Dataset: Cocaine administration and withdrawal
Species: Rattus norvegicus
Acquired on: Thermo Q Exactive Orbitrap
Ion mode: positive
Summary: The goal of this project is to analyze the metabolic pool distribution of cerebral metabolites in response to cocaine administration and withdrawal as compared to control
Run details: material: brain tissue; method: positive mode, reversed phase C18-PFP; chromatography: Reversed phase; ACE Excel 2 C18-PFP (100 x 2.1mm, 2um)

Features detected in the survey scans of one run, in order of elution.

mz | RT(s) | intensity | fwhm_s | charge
369.8 | 65 | 2.5e4 | 2 | -
261.0 | 65 | 4.7e4 | 3 | -
919.0 | 65 | 4.1e4 | 2 | 1
933.6 | 65 | 3.9e4 | 2 | 1
839.0 | 65 | 3.5e4 | 3 | -
201.1 | 65 | 3.0e4 | 22 | -
848.4 | 65 | 2.9e4 | 3 | 1
995.3 | 65 | 2.4e4 | 3 | -
843.3 | 65 | 2.4e4 | 4 | -
924.5 | 66 | 7.6e4 | 2 | 1
840.2 | 66 | 7.5e4 | 4 | -
981.0 | 66 | 5.4e4 | 3 | -
839.5 | 66 | 4.4e4 | 2 | -
756.2 | 66 | 3.0e4 | 4 | -
199.2 | 66 | 2.6e4 | 2 | -
913.8 | 66 | 2.5e4 | 3 | 1
671.7 | 66 | 8.5e4 | 3 | -
917.0 | 66 | 3.8e4 | 2 | 1
212.3 | 66 | 2.4e4 | 4 | -
993.0 | 66 | 8.5e4 | 4 | 1
107.2 | 66 | 7.1e4 | 2 | -
824.3 | 66 | 6.1e4 | 1 | 1
136.2 | 66 | 5.8e4 | 2 | -
304.1 | 66 | 5.5e4 | 3 | -
823.4 | 66 | 4.6e4 | 1 | -
212.9 | 66 | 4.2e4 | 2 | -
320.6 | 66 | 3.5e4 | 2 | 1
822.3 | 66 | 3.3e4 | 2 | -
832.7 | 66 | 3.1e4 | 1 | 1
916.0 | 66 | 2.8e4 | 3 | -
904.3 | 66 | 2.7e4 | 4 | 1
301.7 | 67 | 8.5e4 | 1 | 1
327.8 | 67 | 7.2e4 | 2 | -
983.2 | 67 | 6.7e4 | 1 | -
982.1 | 67 | 4.8e4 | 1 | -
485.5 | 67 | 2.8e4 | 2 | 1
654.7 | 67 | 2.6e4 | 3 | -
984.9 | 67 | 3.2e4 | 2 | -
815.2 | 67 | 2.7e4 | 1 | -
898.3 | 67 | 2.7e4 | 3 | -
896.1 | 67 | 2.5e4 | 2 | -
999.7 | 67 | 2.5e4 | 2 | -
814.5 | 67 | 2.2e4 | 2 | -
261.1 | 67 | 6.9e4 | 3 | -
286.1 | 67 | 4.2e4 | 2 | -
300.8 | 67 | 4.2e4 | 2 | -
103.2 | 67 | 4.1e4 | 21 | -
289.0 | 67 | 4.0e4 | 2 | 1
316.9 | 67 | 4.0e4 | 2 | -
297.8 | 67 | 2.9e4 | 2 | -
288.3 | 67 | 2.5e4 | 2 | -
250.1 | 68 | 5.6e4 | 2 | -
215.2 | 68 | 4.5e4 | 2 | -
262.2 | 68 | 3.0e4 | 2 | -
113.2 | 68 | 6.6e4 | 3 | -
258.2 | 68 | 6.5e4 | 2 | 1
189.1 | 68 | 2.8e4 | 2 | -
275.2 | 68 | 2.3e4 | 3 | -
228.1 | 69 | 2.2e4 | 3 | -
94.1 | 69 | 9.4e4 | 4 | -
87.3 | 69 | 2.8e4 | 9 | -
104.3 | 70 | 4.3e4 | 8 | -
80.2 | 70 | 8.7e4 | 5 | -
88.2 | 70 | 8.6e4 | 4 | -
164.1 | 70 | 4.5e4 | 7 | -
990.2 | 71 | 7.7e4 | 4 | -
105.1 | 71 | 6.9e4 | 7 | -
138.3 | 71 | 5.8e4 | 5 | -
224.2 | 71 | 5.5e4 | 11 | -
182.0 | 71 | 4.2e4 | 8 | -
167.1 | 71 | 4.1e4 | 9 | -
209.0 | 71 | 2.4e4 | 4 | -
165.1 | 71 | 2.2e4 | 6 | -
596.3 | 72 | 2.3e4 | 4 | -
576.7 | 72 | 5.6e4 | 3 | 1
594.3 | 72 | 3.9e4 | 3 | 1
604.2 | 72 | 3.3e4 | 2 | -
585.5 | 72 | 2.8e4 | 3 | -
586.3 | 72 | 2.4e4 | 4 | -
577.0 | 73 | 5.0e4 | 4 | -
338.7 | 73 | 3.3e4 | 4 | -
657.2 | 73 | 2.8e4 | 3 | -
372.0 | 73 | 2.7e4 | 2 | -
675.3 | 74 | 9.6e4 | 3 | 1
684.7 | 74 | 4.0e4 | 2 | 1
324.0 | 74 | 3.9e4 | 4 | -
648.8 | 74 | 8.0e4 | 3 | 1
258.2 | 74 | 7.7e4 | 2 | -
730.1 | 74 | 6.9e4 | 4 | 1
765.5 | 74 | 4.0e4 | 2 | 1
247.2 | 74 | 3.1e4 | 4 | -
738.3 | 75 | 9.6e4 | 2 | -
729.7 | 75 | 6.9e4 | 4 | -
740.6 | 75 | 3.7e4 | 2 | -
144.2 | 75 | 3.3e4 | 5 | -
406.2 | 75 | 2.9e4 | 2 | -
208.1 | 75 | 2.3e4 | 4 | -
810.9 | 75 | 7.8e4 | 4 | 1
972.9 | 75 | 5.6e4 | 5 | -
747.2 | 75 | 5.4e4 | 4 | -
830.0 | 75 | 4.9e4 | 3 | 1
847.4 | 75 | 3.2e4 | 3 | 1
918.1 | 76 | 4.8e4 | 3 | 1
905.2 | 76 | 4.3e4 | 2 | 1
815.2 | 76 | 3.9e4 | 3 | 1
823.4 | 76 | 3.2e4 | 2 | 1
846.4 | 76 | 2.3e4 | 4 | -
986.2 | 76 | 5.9e4 | 3 | 1
985.5 | 76 | 5.6e4 | 4 | -
360.2 | 76 | 5.6e4 | 2 | -
896.0 | 76 | 5.5e4 | 3 | -
828.1 | 76 | 4.1e4 | 3 | -
999.1 | 76 | 3.4e4 | 4 | -
892.1 | 76 | 3.4e4 | 4 | -
972.2 | 76 | 3.4e4 | 4 | -
911.4 | 76 | 3.1e4 | 3 | 1
992.2 | 76 | 3.1e4 | 2 | -
304.4 | 76 | 2.5e4 | 3 | -
823.9 | 76 | 2.4e4 | 3 | -
985.8 | 76 | 8.2e4 | 3 | -
138.4 | 76 | 5.9e4 | 3 | -
129.3 | 76 | 3.9e4 | 4 | -
95.3 | 76 | 3.4e4 | 10 | -
893.1 | 76 | 3.3e4 | 2 | 1
903.1 | 76 | 3.0e4 | 3 | -
884.5 | 76 | 2.6e4 | 2 | 1
909.1 | 76 | 2.5e4 | 2 | -
391.1 | 77 | 9.7e4 | 2 | 1
478.3 | 77 | 5.5e4 | 2 | 1
999.6 | 77 | 5.0e4 | 2 | -
965.6 | 77 | 4.3e4 | 2 | 1
282.1 | 77 | 2.4e4 | 2 | -
223.1 | 77 | 5.4e4 | 3 | -
442.1 | 77 | 4.3e4 | 3 | -
177.1 | 77 | 4.1e4 | 3 | -
236.1 | 77 | 2.8e4 | 2 | -
172.2 | 77 | 2.7e4 | 3 | -
161.2 | 78 | 5.7e4 | 2 | -
387.1 | 78 | 5.3e4 | 2 | 1
376.2 | 78 | 4.0e4 | 2 | 1
200.1 | 78 | 3.0e4 | 3 | -
148.1 | 78 | 6.8e4 | 3 | -
146.2 | 78 | 3.9e4 | 14 | -
298.1 | 78 | 2.7e4 | 2 | 1
288.4 | 78 | 2.3e4 | 2 | -
289.0 | 78 | 2.5e4 | 1 | -
157.2 | 79 | 4.9e4 | 3 | -
314.9 | 79 | 3.3e4 | 2 | 1
189.2 | 79 | 4.3e4 | 6 | -
193.2 | 79 | 3.7e4 | 3 | -
476.6 | 79 | 2.7e4 | 3 | -
373.1 | 79 | 2.3e4 | 3 | -
371.0 | 79 | 8.6e4 | 2 | -
487.8 | 79 | 6.6e4 | 2 | -
82.9 | 79 | 3.6e4 | 8 | -
269.2 | 79 | 3.1e4 | 2 | -
240.2 | 79 | 3.1e4 | 3 | -
261.8 | 80 | 6.5e4 | 3 | 1
330.1 | 80 | 6.0e4 | 3 | -
916.6 | 80 | 5.4e4 | 2 | -
113.2 | 80 | 3.7e4 | 3 | -
433.6 | 80 | 3.7e4 | 2 | 1
302.9 | 80 | 2.4e4 | 2 | -
194.2 | 80 | 3.2e4 | 16 | -
421.1 | 80 | 2.6e4 | 1 | -
207.0 | 80 | 2.3e4 | 3 | -
329.3 | 80 | 2.2e4 | 5 | -
203.1 | 81 | 4.0e4 | 3 | -
206.2 | 81 | 3.9e4 | 2 | -
199.1 | 81 | 2.4e4 | 20 | -
278.1 | 81 | 8.0e4 | 2 | -
400.0 | 81 | 5.2e4 | 2 | 1
235.0 | 81 | 2.5e4 | 10 | -
220.1 | 81 | 2.5e4 | 16 | -
361.1 | 82 | 9.5e4 | 2 | 1
255.6 | 82 | 5.6e4 | 2 | -
279.1 | 82 | 2.7e4 | 6 | -
353.7 | 82 | 6.5e4 | 2 | 1
510.1 | 82 | 3.7e4 | 2 | -
364.0 | 82 | 3.6e4 | 5 | 1
408.9 | 82 | 3.0e4 | 2 | -
530.2 | 82 | 2.4e4 | 2 | -
392.9 | 82 | 2.4e4 | 2 | 1
314.1 | 82 | 2.3e4 | 2 | -
200.1 | 82 | 2.3e4 | 7 | -
180.2 | 82 | 7.5e4 | 6 | -
383.1 | 82 | 7.1e4 | 2 | 1
150.2 | 82 | 6.3e4 | 3 | -
101.2 | 82 | 5.1e4 | 3 | -
408.0 | 82 | 4.7e4 | 2 | -
141.2 | 82 | 3.8e4 | 3 | -
353.1 | 82 | 3.4e4 | 4 | -
324.9 | 82 | 3.1e4 | 3 | -
253.3 | 82 | 3.0e4 | 3 | -
213.0 | 82 | 2.5e4 | 14 | -
100.2 | 82 | 2.4e4 | 19 | -
258.1 | 83 | 6.0e4 | 2 | -
218.1 | 83 | 4.3e4 | 2 | -
226.2 | 83 | 3.9e4 | 2 | -
236.1 | 83 | 3.6e4 | 2 | -
311.0 | 83 | 3.0e4 | 3 | -
322.0 | 83 | 2.5e4 | 3 | -
221.0 | 84 | 2.8e4 | 4 | -
260.2 | 84 | 7.0e4 | 2 | 1
209.9 | 84 | 3.9e4 | 4 | -
259.1 | 84 | 6.8e4 | 3 | -
208.1 | 84 | 4.4e4 | 2 | -
397.1 | 84 | 3.5e4 | 2 | 1
430.1 | 84 | 3.5e4 | 2 | -
175.1 | 85 | 5.8e4 | 2 | -
183.1 | 85 | 2.3e4 | 10 | -
219.1 | 85 | 3.3e4 | 5 | -
176.2 | 86 | 4.9e4 | 2 | -
346.1 | 86 | 3.6e4 | 3 | -
343.0 | 86 | 2.3e4 | 3 | -
423.9 | 86 | 7.2e4 | 2 | 1
476.6 | 87 | 4.4e4 | 2 | -
701.0 | 87 | 4.3e4 | 1 | -
446.1 | 87 | 3.9e4 | 2 | -
299.9 | 87 | 3.8e4 | 2 | -
473.9 | 87 | 3.6e4 | 2 | -
501.1 | 87 | 2.7e4 | 2 | -
294.0 | 87 | 2.5e4 | 3 | -
276.0 | 87 | 8.4e4 | 3 | 1
406.8 | 87 | 7.7e4 | 3 | -
700.0 | 87 | 4.2e4 | 2 | -
288.3 | 87 | 2.8e4 | 2 | -
204.4 | 87 | 2.8e4 | 2 | -
389.8 | 87 | 4.2e4 | 1 | -
237.1 | 87 | 3.5e4 | 2 | -
333.8 | 87 | 3.2e4 | 2 | -
205.1 | 88 | 4.0e4 | 9 | -
245.1 | 88 | 3.1e4 | 3 | -
96.0 | 88 | 1.0e5 | 4 | -
191.2 | 88 | 3.2e4 | 5 | -
414.8 | 88 | 2.6e4 | 2 | -
566.8 | 89 | 5.0e4 | 2 | -
215.2 | 89 | 2.3e4 | 2 | -
593.1 | 89 | 2.2e4 | 4 | -
819.6 | 89 | 9.9e4 | 2 | -
176.3 | 89 | 5.7e4 | 2 | -
860.9 | 89 | 2.6e4 | 3 | -
138.2 | 89 | 7.3e4 | 2 | -
431.1 | 89 | 7.2e4 | 2 | 1
966.6 | 89 | 7.1e4 | 2 | -
670.1 | 89 | 5.5e4 | 1 | 1
82.7 | 89 | 2.7e4 | 4 | -
226.8 | 89 | 2.5e4 | 2 | -
564.8 | 90 | 9.5e4 | 2 | 1
668.6 | 90 | 2.5e4 | 3 | -
315.2 | 90 | 2.5e4 | 3 | -
297.1 | 90 | 3.0e4 | 8 | -
192.0 | 91 | 8.1e4 | 2 | -
262.2 | 91 | 6.9e4 | 3 | -
375.1 | 91 | 8.4e4 | 2 | 1
383.0 | 91 | 2.4e4 | 3 | -
380.0 | 91 | 8.8e4 | 2 | 1
257.2 | 91 | 4.7e4 | 2 | 1
249.1 | 91 | 2.7e4 | 4 | -
255.5 | 92 | 6.6e4 | 2 | -
248.8 | 92 | 5.0e4 | 3 | -
510.1 | 92 | 5.0e4 | 2 | 1
541.6 | 92 | 4.4e4 | 2 | -
397.2 | 92 | 3.6e4 | 2 | -
276.1 | 92 | 3.0e4 | 5 | -
146.2 | 92 | 4.9e4 | 2 | -
223.1 | 92 | 3.9e4 | 12 | -
203.1 | 92 | 2.3e4 | 3 | -
140.1 | 93 | 4.5e4 | 2 | -
281.2 | 93 | 3.2e4 | 2 | 1
110.2 | 93 | 2.4e4 | 13 | -
253.0 | 93 | 7.8e4 | 2 | 1
95.8 | 93 | 7.1e4 | 4 | -
316.9 | 93 | 3.5e4 | 2 | -
284.0 | 93 | 4.7e4 | 2 | -
252.2 | 93 | 2.3e4 | 3 | -
271.1 | 94 | 6.0e4 | 2 | 1
237.1 | 94 | 4.5e4 | 2 | -
310.2 | 94 | 4.1e4 | 6 | -
212.1 | 95 | 8.7e4 | 2 | -
194.1 | 95 | 4.8e4 | 5 | -
189.1 | 95 | 3.6e4 | 6 | -
157.2 | 95 | 2.3e4 | 21 | -
226.2 | 95 | 4.7e4 | 2 | -
190.2 | 95 | 3.7e4 | 4 | -
472.8 | 95 | 2.3e4 | 2 | -
456.1 | 96 | 4.5e4 | 5 | 1
216.3 | 96 | 4.7e4 | 2 | -
221.2 | 96 | 3.2e4 | 2 | -
466.9 | 96 | 2.7e4 | 2 | -
95.4 | 96 | 5.9e4 | 6 | -
654.9 | 97 | 2.3e4 | 1 | -
393.1 | 97 | 2.3e4 | 4 | -
259.2 | 97 | 3.7e4 | 2 | -
389.0 | 97 | 2.4e4 | 2 | -
339.1 | 98 | 4.9e4 | 2 | 1
253.2 | 98 | 4.0e4 | 2 | -
227.9 | 98 | 3.2e4 | 2 | -
168.2 | 98 | 7.6e4 | 3 | -
214.9 | 98 | 3.4e4 | 2 | -
182.1 | 99 | 3.4e4 | 19 | -
239.1 | 99 | 2.5e4 | 4 | -
302.2 | 99 | 3.9e4 | 2 | -
319.3 | 99 | 2.9e4 | 6 | -
298.2 | 100 | 2.4e4 | 3 | -
179.2 | 100 | 8.0e4 | 2 | -
412.0 | 100 | 5.4e4 | 1 | -
293.1 | 100 | 3.1e4 | 3 | -
95.1 | 100 | 2.8e4 | 3 | -
177.1 | 101 | 2.3e4 | 20 | -
217.1 | 101 | 5.6e4 | 12 | -
404.2 | 101 | 2.6e4 | 3 | -
100.2 | 102 | 6.7e4 | 3 | -
213.0 | 102 | 3.1e4 | 17 | -
366.2 | 102 | 7.7e4 | 2 | 1
413.1 | 102 | 6.1e4 | 2 | 1
150.1 | 102 | 6.1e4 | 2 | -
133.1 | 103 | 1.0e5 | 2 | -
267.1 | 103 | 2.3e4 | 3 | -
269.1 | 103 | 5.1e4 | 2 | -
505.8 | 103 | 3.4e4 | 2 | -
485.3 | 103 | 3.4e4 | 2 | 1
165.0 | 103 | 3.1e4 | 18 | -
94.3 | 103 | 2.2e4 | 19 | -
95.5 | 104 | 6.4e4 | 3 | -
265.9 | 104 | 3.3e4 | 2 | -
346.1 | 104 | 3.1e4 | 10 | -
80.3 | 104 | 3.1e4 | 19 | -
282.9 | 105 | 9.3e4 | 2 | 1
301.0 | 105 | 7.2e4 | 2 | -
216.1 | 105 | 6.6e4 | 3 | -
250.1 | 106 | 6.0e4 | 2 | -
220.1 | 106 | 5.9e4 | 3 | -
357.9 | 106 | 2.3e4 | 2 | -
201.0 | 106 | 7.0e4 | 2 | -
184.1 | 106 | 4.1e4 | 4 | -
243.0 | 107 | 3.2e4 | 2 | -
222.1 | 107 | 2.9e4 | 15 | -
290.1 | 107 | 6.2e4 | 2 | 1
105.2 | 107 | 3.8e4 | 31 | -
178.1 | 107 | 2.8e4 | 3 | -
237.1 | 107 | 2.3e4 | 3 | -
333.2 | 108 | 4.0e4 | 2 | -
185.2 | 108 | 5.6e4 | 19 | -
204.1 | 108 | 3.7e4 | 8 | -
279.1 | 108 | 3.1e4 | 14 | -
257.1 | 109 | 8.1e4 | 2 | -
251.2 | 109 | 7.8e4 | 2 | 1
384.9 | 109 | 6.0e4 | 3 | -
239.1 | 109 | 9.2e4 | 2 | 1
161.2 | 109 | 3.8e4 | 7 | -
586.8 | 110 | 5.1e4 | 2 | 1
218.1 | 110 | 4.6e4 | 3 | -
83.0 | 110 | 4.2e4 | 4 | -
389.9 | 110 | 2.9e4 | 2 | -
233.2 | 110 | 2.4e4 | 5 | -
234.0 | 110 | 7.1e4 | 2 | -
532.3 | 110 | 6.7e4 | 2 | -
128.3 | 110 | 5.9e4 | 2 | -
318.0 | 110 | 2.8e4 | 2 | -
341.9 | 110 | 2.5e4 | 2 | -
144.2 | 110 | 5.3e4 | 3 | -
522.1 | 110 | 2.7e4 | 3 | 1
151.3 | 111 | 7.9e4 | 2 | -
338.1 | 111 | 5.0e4 | 1 | -
287.0 | 111 | 3.0e4 | 3 | -
330.1 | 111 | 7.0e4 | 2 | -
243.3 | 111 | 6.3e4 | 2 | -
259.0 | 111 | 3.4e4 | 2 | -
302.2 | 111 | 3.2e4 | 2 | -
521.0 | 111 | 2.9e4 | 2 | -
226.1 | 112 | 6.5e4 | 2 | -
264.2 | 112 | 3.6e4 | 2 | -
265.0 | 112 | 3.3e4 | 2 | -
334.0 | 112 | 2.9e4 | 2 | -
296.9 | 112 | 2.7e4 | 3 | -
327.9 | 112 | 2.4e4 | 2 | -
441.7 | 112 | 5.7e4 | 2 | -
279.1 | 112 | 2.7e4 | 3 | -
362.1 | 113 | 8.7e4 | 3 | -
277.1 | 113 | 7.1e4 | 3 | -
100.2 | 113 | 5.6e4 | 3 | -
246.2 | 113 | 4.2e4 | 3 | -
525.8 | 113 | 2.7e4 | 2 | 1
277.0 | 113 | 5.7e4 | 3 | -
361.1 | 113 | 4.8e4 | 3 | -
250.3 | 113 | 3.3e4 | 3 | -
260.0 | 113 | 3.1e4 | 2 | 1
681.9 | 113 | 4.6e4 | 3 | 1
404.2 | 113 | 3.9e4 | 4 | -
203.1 | 113 | 3.9e4 | 3 | -
550.5 | 113 | 3.2e4 | 3 | -
413.2 | 113 | 2.9e4 | 3 | -
251.3 | 113 | 2.8e4 | 3 | -
262.0 | 113 | 2.4e4 | 3 | -
209.9 | 114 | 5.5e4 | 8 | -
160.2 | 114 | 3.8e4 | 3 | -
418.2 | 115 | 7.6e4 | 2 | 1
478.9 | 115 | 5.1e4 | 3 | -
385.7 | 115 | 3.4e4 | 3 | 1
